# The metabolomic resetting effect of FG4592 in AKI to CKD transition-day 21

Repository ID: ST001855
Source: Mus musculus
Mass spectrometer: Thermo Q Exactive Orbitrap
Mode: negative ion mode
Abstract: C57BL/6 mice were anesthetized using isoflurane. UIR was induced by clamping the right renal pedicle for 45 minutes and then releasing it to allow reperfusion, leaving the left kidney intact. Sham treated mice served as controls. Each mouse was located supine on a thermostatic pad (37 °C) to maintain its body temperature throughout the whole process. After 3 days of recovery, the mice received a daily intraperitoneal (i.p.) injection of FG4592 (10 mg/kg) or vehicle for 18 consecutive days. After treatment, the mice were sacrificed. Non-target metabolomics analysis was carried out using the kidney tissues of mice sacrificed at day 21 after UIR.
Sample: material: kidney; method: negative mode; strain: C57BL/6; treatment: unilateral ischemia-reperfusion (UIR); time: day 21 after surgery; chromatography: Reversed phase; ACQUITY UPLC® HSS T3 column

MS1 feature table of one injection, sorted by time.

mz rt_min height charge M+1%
139.014 13.87 1.5e5 - -
249.150 13.87 1.1e5 - -
155.045 13.87 7.1e4 - -
133.049 13.87 5.6e4 - -
271.228 13.90 7.2e5 1 13
507.316 13.90 3.6e5 - -
846.588 13.90 3.2e5 - -
909.553 13.90 3.2e5 1 64
886.554 13.90 2.6e5 - -
694.431 13.90 1.6e5 - -
516.319 13.90 1.5e5 - -
136.039 13.90 1.5e5 - -
216.853 13.90 1.4e5 - -
110.023 13.90 1.0e5 - -
291.197 13.90 7.5e4 - -
835.534 13.90 7.4e4 - -
327.234 13.90 7.1e4 - -
528.321 13.90 7.0e4 - -
669.452 13.90 7.0e4 - -
533.138 13.90 6.5e4 - -
445.158 13.90 3.3e4 - -
492.361 13.92 3.2e5 - -
151.060 13.92 3.2e5 - -
219.051 13.92 2.6e5 - -
147.029 13.92 1.8e5 - -
437.268 13.92 1.7e5 - -
586.329 13.92 1.6e5 - -
102.055 13.92 1.2e5 - -
178.025 13.92 1.1e5 - -
138.959 13.92 1.1e5 - -
126.928 13.92 9.9e4 - -
784.506 13.92 9.4e4 - -
100.924 13.92 9.0e4 - -
118.015 13.92 8.7e4 - -
555.340 13.92 7.4e4 - -
135.944 13.92 6.2e4 - -
747.568 13.92 5.9e4 - -
501.057 13.92 5.2e4 - -
215.009 13.95 5.6e5 1 15
767.545 13.95 5.5e5 - -
844.573 13.95 4.5e5 - -
125.034 13.95 3.7e5 - -
94.003 13.95 3.2e5 - -
92.673 13.95 2.1e5 - -
379.270 13.95 1.8e5 - -
135.049 13.95 8.1e4 - -
876.573 13.95 5.9e4 - -
121.998 13.97 8.2e5 - -
433.264 13.97 8.2e5 1 24
850.563 13.97 7.4e5 - -
480.311 13.97 4.7e5 1 32
165.934 13.97 4.7e5 - -
161.009 13.97 4.2e5 - -
121.003 13.97 3.6e5 - -
106.003 13.97 3.4e5 - -
551.309 13.97 2.9e5 1 36
118.003 13.97 2.6e5 - -
157.918 13.97 2.6e5 - -
93.008 13.97 2.4e5 - -
151.014 13.97 2.3e5 - -
109.998 13.97 2.3e5 - -
443.248 13.97 2.1e5 1 46
527.320 13.97 2.0e5 - -
671.467 13.97 2.0e5 - -
150.990 13.97 1.9e5 - -
747.520 13.97 1.8e5 1 61
303.234 13.97 1.5e5 - -
367.228 13.97 1.5e5 - -
887.562 13.97 1.5e5 1 39
164.009 13.97 1.3e5 - -
353.216 13.97 1.2e5 - -
639.202 13.97 1.2e5 - -
812.545 13.97 1.1e5 - -
529.316 13.97 1.0e5 - -
208.097 13.97 9.9e4 - -
575.185 13.97 9.1e4 - -
151.050 13.97 8.8e4 - -
774.542 13.97 8.1e4 - -
297.244 13.97 7.4e4 - -
118.931 13.97 7.1e4 - -
860.574 13.97 6.8e4 - -
571.337 13.97 6.5e4 - -
818.556 13.97 5.9e4 - -
873.605 13.97 3.5e4 - -
170.045 13.97 3.4e4 - -
569.338 14.00 5.1e5 - -
826.562 14.00 4.3e5 - -
391.253 14.00 3.9e5 1 18
327.113 14.00 3.3e5 - -
455.251 14.00 3.1e5 - -
449.313 14.00 2.5e5 - -
786.532 14.00 2.5e5 - -
852.575 14.00 2.5e5 - -
319.228 14.00 2.1e5 - -
393.269 14.00 1.8e5 - -
847.592 14.00 1.8e5 1 47
200.029 14.00 1.6e5 - -
829.581 14.00 1.6e5 - -
862.599 14.00 1.6e5 - -
339.233 14.00 1.6e5 - -
561.224 14.00 1.5e5 - -
804.570 14.00 1.4e5 - -
197.066 14.00 1.4e5 - -
870.588 14.00 1.3e5 - -
683.425 14.00 1.3e5 - -
579.332 14.00 1.1e5 - -
150.055 14.00 9.5e4 - -
810.568 14.00 9.1e4 - -
831.596 14.00 9.0e4 - -
122.837 14.00 8.7e4 - -
196.984 14.00 8.4e4 - -
825.550 14.00 7.9e4 - -
695.467 14.00 7.1e4 - -
165.066 14.00 6.6e4 - -
837.550 14.00 5.9e4 - -
